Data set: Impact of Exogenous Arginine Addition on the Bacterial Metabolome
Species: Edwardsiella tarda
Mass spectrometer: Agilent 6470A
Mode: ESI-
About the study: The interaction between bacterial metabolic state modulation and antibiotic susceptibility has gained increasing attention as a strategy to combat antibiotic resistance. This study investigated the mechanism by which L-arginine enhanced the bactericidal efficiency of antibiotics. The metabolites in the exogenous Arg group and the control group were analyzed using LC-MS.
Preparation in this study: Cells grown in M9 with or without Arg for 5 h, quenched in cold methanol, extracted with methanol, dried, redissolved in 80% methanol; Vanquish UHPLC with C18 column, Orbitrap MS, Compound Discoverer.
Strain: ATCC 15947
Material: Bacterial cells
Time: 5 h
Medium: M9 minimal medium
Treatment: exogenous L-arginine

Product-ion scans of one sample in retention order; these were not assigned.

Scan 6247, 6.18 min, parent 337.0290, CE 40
316.9872: 100
232.9837: 78
256.9806: 69
276.9864: 63
268.9824: 54
204.9890: 50
228.9886: 46
252.9897: 45
266.9869: 44
296.9963: 43
193.0077: 39
116.9945: 36
240.9885: 32
190.9922: 31
166.9920: 28
173.0018: 26
213.0152: 25
272.9953: 25
202.9926: 24
248.9968: 23
182.9861: 21
154.9915: 20

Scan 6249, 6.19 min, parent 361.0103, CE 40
252.9885: 100
300.9886: 79
320.9964: 64
280.9809: 62
340.9929: 60
219.7661: 33
272.9986: 31
68.9944: 29
216.9901: 24
112.9846: 22
228.9897: 22
176.9968: 21
214.9924: 20
92.9946: 19
260.9980: 18
254.9873: 18
178.9924: 18
292.9884: 17
233.0029: 17
164.9961: 17
212.9958: 15
94.9936: 15

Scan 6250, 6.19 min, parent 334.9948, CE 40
334.9920: 100
294.9774: 74
266.9852: 68
314.9837: 66
228.9889: 63
274.9921: 36
210.9991: 34
190.9923: 33
178.9922: 32
231.0074: 28
226.9928: 26
216.9888: 25
130.9429: 22
115.9196: 22
116.9946: 20
219.7926: 19
247.0026: 19
254.9890: 18
244.9833: 17
166.9922: 12
202.9934: 12
140.9954: 11

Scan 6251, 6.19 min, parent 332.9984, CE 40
332.9978: 100
252.9885: 71
312.9960: 56
273.0018: 55
292.9864: 53
264.9923: 50
216.9889: 48
178.9921: 46
244.9810: 40
266.9851: 35
228.9870: 30
229.0114: 27
209.0014: 27
188.9966: 24
220.2728: 24
140.9946: 20
284.9974: 20
206.9866: 19
224.9971: 18
116.9947: 18
204.9904: 17
248.9960: 16

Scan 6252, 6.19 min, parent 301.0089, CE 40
240.9887: 100
261.0008: 49
280.9854: 42
281.0046: 38
252.9888: 35
232.9825: 34
116.9947: 25
166.9919: 21
204.9892: 21
216.9889: 20
194.9871: 19
260.9772: 16
284.9948: 13
197.0027: 13
214.9929: 12
183.1385: 11
164.9953: 11
185.0016: 11
221.0041: 11
144.9900: 10
128.9950: 9
272.9969: 9

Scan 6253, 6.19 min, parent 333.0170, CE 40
252.9885: 100
312.9969: 74
264.9928: 71
292.9864: 70
216.9890: 69
273.0008: 69
244.9814: 55
178.9921: 54
229.0117: 45
228.9866: 43
266.9850: 37
209.0020: 34
206.9874: 33
140.9947: 32
116.9948: 29
188.9966: 28
284.9998: 26
226.9930: 25
161.0012: 24
248.9955: 23
224.9963: 22
197.0025: 22

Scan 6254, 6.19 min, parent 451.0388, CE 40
246.9987: 100
306.9818: 96
240.9890: 86
267.0078: 85
226.9921: 70
326.9881: 69
278.9843: 61
287.0133: 58
307.0174: 42
346.9953: 33
190.9921: 31
410.9946: 30
430.9970: 28
228.9889: 25
327.0242: 23
418.9600: 23
341.9845: 22
92.9946: 21
260.9959: 21
238.9931: 20
314.9869: 20
216.9884: 18

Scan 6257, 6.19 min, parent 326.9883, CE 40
242.9857: 100
326.9910: 66
266.9834: 40
306.9830: 28
286.9903: 23
218.9864: 22
92.9946: 17
240.9889: 17
190.9921: 16
247.0042: 15
238.9919: 15
278.9826: 15
216.9890: 14
307.0169: 12
102.9473: 11
226.9919: 11
146.9375: 10
262.9907: 10
258.9992: 8
190.9275: 7
202.9925: 7
246.9782: 6

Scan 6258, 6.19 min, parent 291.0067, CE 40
204.9889: 100
250.9933: 90
202.9921: 74
270.9814: 61
230.9863: 57
186.9982: 50
223.0001: 47
223.0962: 42
166.9918: 40
271.0095: 40
116.9946: 30
207.0048: 29
154.9921: 27
240.9882: 27
242.9836: 23
92.9945: 20
180.9898: 18
174.9982: 17
108.9894: 15
210.9999: 15
194.9881: 14
182.9875: 12

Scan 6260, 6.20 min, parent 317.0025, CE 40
112.9845: 100
256.9823: 22
276.9891: 20
228.9886: 16
296.9965: 16
180.9724: 9
190.9921: 8
284.9735: 7
266.9873: 7
268.9844: 5
218.8746: 5
248.9966: 5
240.9892: 4
288.9906: 4
116.9947: 4
232.9820: 4
140.9947: 4
193.0077: 3
245.1548: 3
209.0022: 3
92.9944: 3
200.9960: 3

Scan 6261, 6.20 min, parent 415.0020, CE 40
415.0001: 100
250.9930: 82
271.0007: 69
202.9924: 60
222.9991: 60
240.9886: 48
291.0064: 42
394.9934: 42
230.9855: 40
374.9938: 38
354.9891: 35
268.9830: 30
314.9874: 30
334.9886: 28
311.0124: 26
326.9894: 22
288.9914: 21
286.9960: 20
266.9890: 20
178.9921: 20
290.9866: 19
370.9576: 19

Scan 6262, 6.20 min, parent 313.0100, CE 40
252.9882: 100
272.9955: 85
292.9861: 56
244.9818: 41
178.9919: 34
216.9888: 32
146.9861: 29
264.9873: 27
206.9869: 21
140.9948: 18
228.9872: 17
233.0049: 15
224.9958: 15
209.0027: 14
92.9946: 13
229.0115: 12
188.9958: 12
204.9902: 12
128.9948: 11
176.9954: 11
226.9927: 11
212.9968: 10

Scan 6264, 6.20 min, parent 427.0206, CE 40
406.9996: 100
282.9992: 86
214.9915: 81
262.9927: 77
386.9946: 76
346.9923: 66
252.9897: 66
358.9938: 60
112.9844: 59
290.9878: 56
318.9839: 55
366.9843: 53
326.9881: 50
234.9990: 47
238.9921: 42
250.9924: 42
202.9927: 42
190.9925: 41
230.9854: 40
242.9860: 40
323.0130: 38
222.9994: 38

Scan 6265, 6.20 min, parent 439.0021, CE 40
420.9557: 100
266.9859: 56
398.9969: 45
274.9943: 43
378.9909: 42
314.9883: 38
358.9820: 37
228.9887: 36
264.9882: 35
250.9933: 33
112.9844: 30
334.9963: 30
216.9891: 30
290.9865: 29
226.9919: 29
92.9946: 28
330.9817: 28
235.9263: 27
419.0007: 27
214.9916: 25
302.9877: 25
272.9954: 24

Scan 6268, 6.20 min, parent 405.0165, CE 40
240.9891: 100
260.9956: 63
281.0026: 60
405.0118: 26
301.0099: 26
324.9901: 17
344.9973: 14
385.0039: 13
364.9961: 12
304.9828: 11
254.9844: 10
321.0166: 9
276.9904: 8
200.8805: 7
92.9948: 7
190.9923: 7
252.9905: 7
296.9949: 6
221.9087: 6
278.9870: 6
204.9895: 6
284.9804: 5

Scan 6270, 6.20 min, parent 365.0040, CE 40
365.0002: 100
324.9881: 53
256.9822: 50
264.9882: 47
304.9861: 46
344.9922: 41
221.0032: 36
240.9863: 35
276.9873: 33
228.9881: 30
296.9977: 24
200.9958: 24
190.9921: 24
284.9790: 23
278.9848: 22
285.0046: 21
218.9870: 18
260.9950: 17
241.0101: 16
103.9190: 16
236.9959: 15
238.9934: 15

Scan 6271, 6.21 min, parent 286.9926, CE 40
266.9846: 100
286.9915: 63
216.9889: 32
226.9926: 32
247.0006: 28
178.9921: 18
206.9870: 16
220.9835: 12
192.9889: 12
218.9857: 10
154.9915: 10
116.9945: 9
140.9947: 9
198.9991: 8
238.9921: 7
190.9918: 7
242.9853: 5
92.9946: 5
170.9870: 5
202.9930: 4
221.1791: 4
182.9858: 4

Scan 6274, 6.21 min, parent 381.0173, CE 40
340.9900: 100
300.9884: 99
360.9958: 87
320.9956: 86
252.9875: 85
228.9886: 72
276.9873: 69
280.9804: 63
256.9808: 60
292.9822: 59
296.9949: 47
264.9888: 45
178.9919: 43
216.9900: 42
116.9946: 37
152.9954: 35
312.9926: 34
214.9924: 32
290.9867: 32
272.9977: 31
140.9948: 31
248.9957: 29

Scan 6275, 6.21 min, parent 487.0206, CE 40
302.9854: 100
322.9928: 73
219.9096: 62
363.0064: 35
342.9976: 32
252.9888: 23
383.0105: 19
446.9954: 18
274.9954: 17
406.9946: 17
467.0074: 15
266.9842: 14
426.9959: 14
235.0002: 14
226.9926: 14
202.9917: 13
290.9904: 13
314.9843: 12
323.0338: 12
178.9922: 11
92.9942: 11
146.9886: 11

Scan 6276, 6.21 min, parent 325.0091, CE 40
264.9876: 100
304.9864: 97
284.9970: 45
256.9824: 43
228.9887: 28
68.9945: 28
216.9894: 26
190.9926: 25
94.9938: 23
244.9801: 22
240.9883: 22
92.9946: 21
218.9870: 21
112.9843: 21
178.9919: 20
276.9886: 20
192.9879: 18
224.9971: 17
140.9947: 17
220.9838: 15
214.9932: 15
128.9958: 14

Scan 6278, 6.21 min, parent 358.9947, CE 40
254.9858: 100
358.9919: 65
274.9920: 32
318.9845: 27
290.9850: 25
338.9917: 22
298.9930: 17
278.9891: 17
92.9946: 16
250.9930: 14
202.9923: 13
219.2393: 13
204.9891: 10
342.9593: 10
252.9875: 9
230.9839: 8
268.9806: 8
270.9999: 7
222.9988: 6
68.9948: 6
240.9900: 6
232.9841: 6

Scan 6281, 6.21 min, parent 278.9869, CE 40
238.9935: 100
259.0030: 67
190.9923: 64
218.9867: 58
192.9889: 45
96.9589: 31
210.9995: 30
180.9890: 27
116.9944: 19
230.9830: 18
130.9917: 18
92.9946: 17
142.9917: 17
140.9949: 14
231.0057: 13
202.9927: 12
219.9701: 12
207.0808: 12
235.0759: 12
166.9916: 11
182.9873: 11
68.9943: 11

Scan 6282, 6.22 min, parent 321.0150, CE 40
240.9887: 100
300.9864: 71
252.9882: 61
216.9888: 60
260.9996: 52
116.9273: 45
236.9949: 42
281.0043: 37
280.9841: 35
232.9813: 29
254.9858: 28
204.9887: 25
272.9958: 24
166.9916: 24
116.9946: 21
92.9946: 21
194.9875: 16
212.9965: 16
214.9929: 15
164.9950: 14
185.0016: 14
68.9943: 13

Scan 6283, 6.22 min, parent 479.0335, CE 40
219.0974: 100
295.0007: 82
226.9916: 72
274.9917: 66
246.9986: 66
335.0117: 49
268.9855: 45
315.0080: 38
240.9883: 36
206.8983: 36
459.0023: 35
290.9875: 33
267.0066: 32
116.9951: 28
219.0712: 26
274.8857: 24
254.9879: 24
398.9946: 23
231.0051: 21
439.0130: 19
286.9934: 19
68.9946: 19

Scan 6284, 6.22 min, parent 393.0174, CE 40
264.9872: 100
352.9878: 96
332.9970: 88
312.9885: 86
372.9936: 80
292.9799: 60
240.9878: 60
268.9792: 52
288.9913: 46
266.9874: 45
216.9893: 45
284.9940: 41
228.9895: 39
304.9865: 35
226.9920: 34
276.9889: 33
272.9974: 29
178.9919: 29
248.9951: 28
306.9785: 28
278.9859: 28
68.9944: 27

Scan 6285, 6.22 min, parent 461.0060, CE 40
461.0106: 100
78.9578: 98
268.9850: 63
240.9890: 58
252.9900: 49
257.0029: 47
209.0020: 41
96.9683: 36
400.9891: 34
360.9933: 33
380.9839: 31
229.0079: 29
336.9917: 29
441.0082: 28
277.0110: 27
272.9976: 27
292.9860: 27
297.0170: 26
288.9896: 26
68.9948: 25
264.9903: 25
202.9925: 24

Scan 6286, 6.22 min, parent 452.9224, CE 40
112.9844: 100
248.9606: 33
240.9891: 23
180.9725: 15
267.1970: 15
268.9860: 13
288.9913: 12
276.9903: 11
285.2070: 10
432.9935: 10
348.9941: 10
328.9844: 10
308.9963: 10
372.9934: 8
260.9973: 7
216.9882: 7
412.9980: 6
228.9892: 6
197.0022: 6
78.9579: 6
392.9839: 6
324.9900: 5

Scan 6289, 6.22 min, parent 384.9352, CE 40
112.9844: 100
240.9882: 29
281.0031: 14
324.9890: 14
260.9963: 14
278.9838: 13
180.9723: 12
364.9921: 11
304.9806: 11
276.9872: 11
344.9804: 11
248.9603: 11
216.9882: 8
264.9895: 8
228.9888: 8
232.9836: 7
92.9946: 6
266.9866: 6
252.9893: 6
116.9945: 6
301.0075: 5
316.9850: 5

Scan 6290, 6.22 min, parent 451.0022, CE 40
246.9989: 100
306.9809: 90
451.0032: 89
267.0074: 88
240.9889: 78
226.9919: 74
278.9849: 70
287.0130: 67
326.9838: 55
346.9913: 55
307.0168: 54
220.9368: 33
367.0000: 30
410.9941: 30
190.9920: 30
431.0317: 26
327.0237: 25
260.9944: 23
112.9842: 21
391.0143: 20
418.9585: 20
228.9882: 20

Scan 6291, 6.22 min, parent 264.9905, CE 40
264.9883: 100
244.9825: 53
216.9889: 51
178.9917: 29
224.9956: 10
194.9875: 9
112.9844: 9
68.9945: 8
176.9958: 8
204.9893: 7
128.9948: 7
78.9579: 6
130.9914: 6
197.0019: 6
116.9946: 6
166.9916: 4
214.9934: 3
185.0000: 3
205.0076: 3
79.9555: 3
237.0056: 3
160.9999: 3

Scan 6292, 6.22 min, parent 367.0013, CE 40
306.9846: 100
326.9912: 80
240.9894: 76
346.9904: 71
278.9843: 63
223.0001: 57
202.9926: 52
243.0074: 39
286.9930: 39
178.9917: 35
216.9895: 30
116.9946: 30
238.9903: 29
214.9929: 29
266.9855: 28
263.0170: 27
198.9991: 25
258.9995: 24
190.9928: 24
92.9949: 23
194.9877: 22
230.9879: 18

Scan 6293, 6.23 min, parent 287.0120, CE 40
266.9847: 100
216.9890: 31
226.9927: 28
247.0005: 27
206.9877: 17
178.9920: 16
154.9918: 11
218.9865: 10
220.9837: 9
116.9945: 9
140.9948: 8
192.9887: 8
198.9984: 7
238.9917: 7
190.9927: 6
170.9871: 6
242.9853: 5
176.9962: 4
202.9929: 4
92.9946: 4
267.9885: 4
182.9868: 3

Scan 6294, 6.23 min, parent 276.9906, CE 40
256.9804: 100
228.9886: 67
216.9892: 53
236.9950: 51
192.9891: 41
140.9947: 30
188.9965: 29
190.9924: 25
209.0030: 25
168.9898: 15
209.0945: 14
178.9922: 13
261.9864: 12
78.9578: 11
161.0003: 11
248.9961: 10
197.0017: 10
116.9945: 9
92.9944: 8
217.0085: 8
226.9932: 8
176.9949: 7

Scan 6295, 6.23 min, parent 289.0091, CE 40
228.9887: 100
248.9964: 76
240.9886: 53
268.9835: 39
204.9892: 39
269.0120: 21
200.9964: 19
178.9924: 15
221.0026: 14
219.2605: 14
202.9922: 14
209.0027: 13
154.9917: 12
218.9868: 11
116.9943: 10
224.9944: 10
188.9969: 9
180.9898: 8
152.9949: 8
182.9869: 7
92.9945: 7
173.0016: 7

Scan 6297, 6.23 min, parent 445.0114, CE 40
445.0078: 100
252.9874: 70
300.9875: 66
220.0799: 60
320.9931: 49
404.9924: 46
280.9853: 44
240.9895: 35
424.9981: 32
340.9997: 30
384.9926: 30
228.9895: 23
344.9932: 22
336.9951: 22
221.0039: 21
212.9978: 21
197.0027: 21
216.9886: 21
364.9891: 21
202.9927: 21
222.9992: 21
296.9977: 20

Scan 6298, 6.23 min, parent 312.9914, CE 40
252.9887: 100
312.9950: 97
272.9950: 85
292.9851: 64
293.0017: 42
244.9825: 40
178.9921: 33
216.9888: 29
264.9887: 27
146.9866: 21
140.9951: 21
206.9874: 16
92.9946: 14
233.0047: 12
209.0023: 11
224.9966: 11
128.9948: 11
228.9892: 11
116.9945: 10
68.9945: 10
204.9894: 10
229.0096: 10

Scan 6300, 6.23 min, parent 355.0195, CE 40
210.9982: 100
314.9834: 83
231.0054: 82
190.9920: 71
266.9846: 65
334.9949: 62
251.0136: 54
274.9942: 49
204.9890: 47
228.9889: 46
294.9815: 41
270.9817: 39
226.9918: 31
154.9917: 28
247.0010: 26
254.9845: 25
92.9944: 24
178.9923: 23
295.0052: 23
220.1400: 22
216.9877: 22
240.9889: 21

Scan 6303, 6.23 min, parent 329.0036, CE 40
240.9887: 100
268.9825: 90
288.9881: 79
308.9965: 58
90.9323: 29
112.9842: 26
68.9945: 21
202.9923: 20
146.9223: 20
92.9943: 17
200.9958: 15
248.9979: 15
176.9960: 15
221.0021: 14
192.9280: 13
280.9858: 12
218.9875: 12
260.9963: 11
115.9196: 11
116.9947: 10
192.9894: 9
242.9863: 9

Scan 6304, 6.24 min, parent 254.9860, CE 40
254.9840: 100
214.9925: 23
92.9945: 18
235.0009: 16
194.9852: 12
166.9904: 8
206.9850: 6
68.9946: 6
178.9902: 5
128.9946: 4
204.9867: 4
140.9945: 4
116.9942: 3
234.9757: 3
186.9966: 3
195.0053: 3
220.9586: 2
164.9941: 2
226.9909: 2
170.9852: 2
151.0156: 2
167.0092: 2

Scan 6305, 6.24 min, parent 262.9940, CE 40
242.9839: 100
262.9940: 63
222.9988: 46
202.9922: 38
194.9870: 30
214.9924: 19
243.0080: 17
222.9807: 16
166.9919: 12
128.9945: 12
178.9923: 9
116.9945: 8
220.0853: 7
156.9899: 7
92.9944: 6
92.9278: 5
176.9958: 4
132.9898: 4
79.9564: 4
148.9176: 3
183.0056: 3
198.9987: 3

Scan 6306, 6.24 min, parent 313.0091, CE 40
252.9879: 100
272.9961: 96
292.9865: 62
178.9921: 36
244.9825: 36
216.9888: 29
264.9884: 25
146.9864: 22
206.9868: 19
233.0038: 18
140.9950: 16
228.9877: 15
92.9942: 13
224.9956: 13
226.9919: 11
128.9949: 11
209.0028: 11
185.0007: 11
188.9966: 11
242.9868: 11
229.0105: 10
268.9837: 10

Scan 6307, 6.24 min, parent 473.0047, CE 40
218.2442: 100
473.0023: 67
328.9810: 58
452.9991: 31
240.9883: 30
348.9917: 28
368.9951: 23
252.9872: 18
392.9844: 17
344.9955: 16
86.9854: 16
221.0013: 15
412.9849: 15
432.9846: 14
324.9925: 13
309.0175: 13
214.9926: 13
226.9916: 13
298.9949: 12
352.9905: 12
316.9843: 12
256.9842: 12

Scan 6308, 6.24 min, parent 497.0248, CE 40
348.8998: 100
264.9890: 52
478.9249: 40
292.9840: 38
332.9954: 37
312.9900: 32
353.0006: 28
373.0077: 25
404.9096: 24
284.9960: 20
366.9094: 18
78.9577: 13
305.0021: 12
306.9809: 12
240.9892: 12
228.9877: 11
226.9923: 11
74.9890: 11
214.9938: 11
252.9871: 10
274.8810: 10
276.9889: 9

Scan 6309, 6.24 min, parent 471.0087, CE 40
471.0095: 100
112.9841: 46
278.9878: 45
451.0038: 44
130.9429: 43
306.9826: 40
115.9197: 34
240.9874: 31
92.9942: 28
68.9944: 28
224.8240: 27
228.9900: 27
116.9945: 26
366.9951: 26
178.9919: 26
314.9882: 25
346.9967: 25
238.9910: 24
431.0009: 24
276.9876: 23
410.9914: 23
350.9852: 21

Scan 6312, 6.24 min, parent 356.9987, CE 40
356.9970: 100
316.9822: 87
336.9885: 56
276.9884: 38
268.9821: 36
266.9856: 36
240.9884: 33
296.9960: 30
92.9946: 25
204.9889: 25
202.9925: 23
252.9881: 22
116.9945: 22
68.9944: 19
288.9876: 18
112.9844: 18
232.9806: 17
228.9875: 16
221.9476: 16
290.9857: 15
272.9944: 14
154.9916: 13

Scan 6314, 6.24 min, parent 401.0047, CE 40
228.9887: 100
276.9901: 90
256.9840: 89
296.9958: 78
340.9806: 58
380.9915: 51
360.9896: 50
317.0051: 36
248.9949: 36
292.9826: 33
264.9873: 32
252.9874: 32
300.9868: 29
190.9923: 28
237.0158: 26
217.0105: 24
266.9847: 23
216.9883: 22
290.9861: 22
272.9964: 20
140.9949: 20
220.1659: 19

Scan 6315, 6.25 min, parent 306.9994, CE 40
266.9849: 100
286.9903: 45
216.9891: 33
102.9556: 25
247.0018: 18
226.9920: 16
238.9927: 13
218.9868: 13
240.9890: 12
190.9923: 11
116.9948: 8
218.8328: 7
92.9944: 7
178.9921: 6
154.9916: 6
278.9852: 6
242.9835: 5
202.9929: 5
220.9828: 5
206.9869: 5
170.9873: 4
68.9945: 4

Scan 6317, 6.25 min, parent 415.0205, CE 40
250.9940: 100
271.0011: 79
222.9983: 70
240.9880: 60
202.9924: 56
354.9808: 55
374.9890: 54
314.9856: 49
394.9889: 46
219.0219: 45
311.0120: 42
268.9837: 41
230.9861: 40
334.9800: 39
290.9850: 38
291.0100: 38
266.9833: 33
306.9840: 28
288.9916: 26
286.9951: 25
216.9903: 25
178.9922: 23

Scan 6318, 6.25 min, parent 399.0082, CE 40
399.0023: 100
318.9773: 63
290.9838: 62
338.9826: 55
358.9902: 52
378.9962: 51
235.0006: 42
255.0093: 36
266.9840: 34
220.1183: 33
228.9892: 33
214.9923: 31
294.9828: 30
190.9917: 28
252.9870: 28
78.9579: 25
210.9988: 24
298.9956: 23
216.9896: 22
178.9922: 22
92.9280: 22
250.9947: 22

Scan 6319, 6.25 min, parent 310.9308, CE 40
174.9553: 100
290.9830: 64
146.9602: 56
250.9938: 33
202.9922: 23
271.0047: 20
223.0002: 17
240.9877: 16
230.9862: 14
204.9892: 13
178.9921: 11
68.9943: 10
242.9839: 9
216.9889: 9
262.9913: 8
244.9828: 8
92.9947: 8
194.9873: 8
270.9789: 7
266.9875: 7
118.9656: 7
214.9919: 6

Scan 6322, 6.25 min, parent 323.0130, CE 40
302.9887: 100
282.9816: 86
216.9889: 80
262.9932: 60
192.9890: 48
214.9921: 48
178.9918: 46
254.9838: 43
198.9985: 41
242.9854: 38
219.0055: 35
235.0009: 34
283.0048: 29
154.9914: 27
166.9920: 21
92.9945: 18
116.9945: 16
194.9868: 15
274.9937: 13
258.9817: 13
239.0120: 13
252.9906: 13

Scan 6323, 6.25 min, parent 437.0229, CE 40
272.9959: 100
252.9886: 92
293.0024: 63
418.9600: 58
313.0088: 56
417.0071: 23
376.9910: 22
356.9991: 21
266.9854: 20
270.9228: 20
336.9874: 19
333.0190: 17
216.9886: 16
316.9875: 15
222.9989: 14
288.9900: 13
264.9897: 11
396.9868: 11
240.9893: 11
202.9922: 11
221.0387: 10
221.0649: 9

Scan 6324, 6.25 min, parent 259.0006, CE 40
192.9887: 100
238.9930: 77
218.9870: 48
190.9923: 48
188.9975: 26
68.9945: 22
210.9996: 20
142.9917: 18
154.9915: 18
230.9845: 18
111.0049: 16
92.9945: 16
118.9938: 16
140.9948: 15
102.9476: 14
146.9375: 14
178.9921: 11
219.0065: 10
198.9998: 10
168.9910: 10
174.9981: 9
116.9948: 8

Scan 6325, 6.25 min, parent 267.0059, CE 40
216.9889: 100
226.9929: 92
247.0003: 88
178.9919: 65
206.9854: 53
198.9988: 33
116.9945: 32
199.1332: 30
115.9195: 26
140.9947: 25
130.9431: 23
218.9862: 22
218.1273: 21
190.9917: 15
176.9957: 12
153.0298: 10
128.9944: 10
202.9939: 10
81.0693: 9
238.9911: 9
223.0961: 8
154.9907: 8

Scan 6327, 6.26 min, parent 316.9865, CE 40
112.9845: 100
316.9872: 36
256.9821: 19
276.9888: 17
296.9977: 14
228.9882: 12
180.9726: 10
266.9857: 6
190.9924: 6
116.9944: 5
268.9823: 5
248.9972: 4
232.9831: 4
240.9880: 3
288.9894: 3
132.9893: 3
209.0022: 3
152.9955: 3
140.9944: 3
204.9885: 3
236.9968: 3
104.9947: 2

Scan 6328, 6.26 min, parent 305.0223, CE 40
264.9884: 100
244.9821: 63
216.9887: 56
284.9972: 54
178.9917: 38
237.1103: 24
174.9553: 21
146.9601: 17
256.9822: 15
224.9967: 15
154.9915: 15
214.9928: 14
228.9893: 12
220.9834: 12
68.9945: 12
236.9939: 11
197.0018: 10
194.9866: 9
92.9946: 9
128.9946: 9
116.9946: 9
190.9924: 8

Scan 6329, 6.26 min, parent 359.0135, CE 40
254.9858: 100
274.9921: 35
318.9843: 32
338.9910: 31
290.9837: 30
278.9836: 20
92.9945: 20
298.9931: 18
250.9923: 17
204.9892: 13
252.9886: 12
202.9921: 12
230.9846: 10
68.9945: 9
342.9626: 9
271.0032: 9
268.9853: 7
240.9897: 7
238.9929: 7
186.9986: 6
166.9922: 6
268.9438: 6

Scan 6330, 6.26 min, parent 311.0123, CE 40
174.9553: 100
290.9823: 62
146.9602: 55
250.9930: 29
202.9921: 22
271.0058: 20
240.9880: 16
223.0004: 14
230.9869: 12
204.9886: 12
178.9917: 10
118.9651: 9
242.9827: 9
216.9889: 8
262.9908: 8
68.9945: 8
270.9791: 8
194.9874: 7
242.9439: 7
244.9824: 7
266.9881: 5
112.9844: 5

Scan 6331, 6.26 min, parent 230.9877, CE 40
230.9866: 100
190.9919: 89
210.9988: 72
210.9808: 46
116.9946: 41
182.9873: 36
140.9946: 24
154.9916: 19
68.9945: 9
142.9914: 9
92.9946: 8
202.9923: 7
183.0054: 7
171.0052: 6
99.9245: 6
166.9917: 6
144.9897: 6
132.9895: 5
164.9956: 5
161.0016: 5
224.8095: 4
181.0072: 4

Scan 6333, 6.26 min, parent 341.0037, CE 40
216.9886: 100
236.9950: 82
300.9882: 76
320.9977: 71
252.9879: 64
280.9805: 62
143.1066: 58
257.0031: 36
144.1100: 36
254.9841: 30
272.9953: 25
240.9879: 18
261.0000: 17
192.9888: 17
212.9964: 17
214.9932: 16
232.9834: 13
166.9913: 13
204.9886: 12
68.9946: 11
250.9929: 11
116.9945: 11
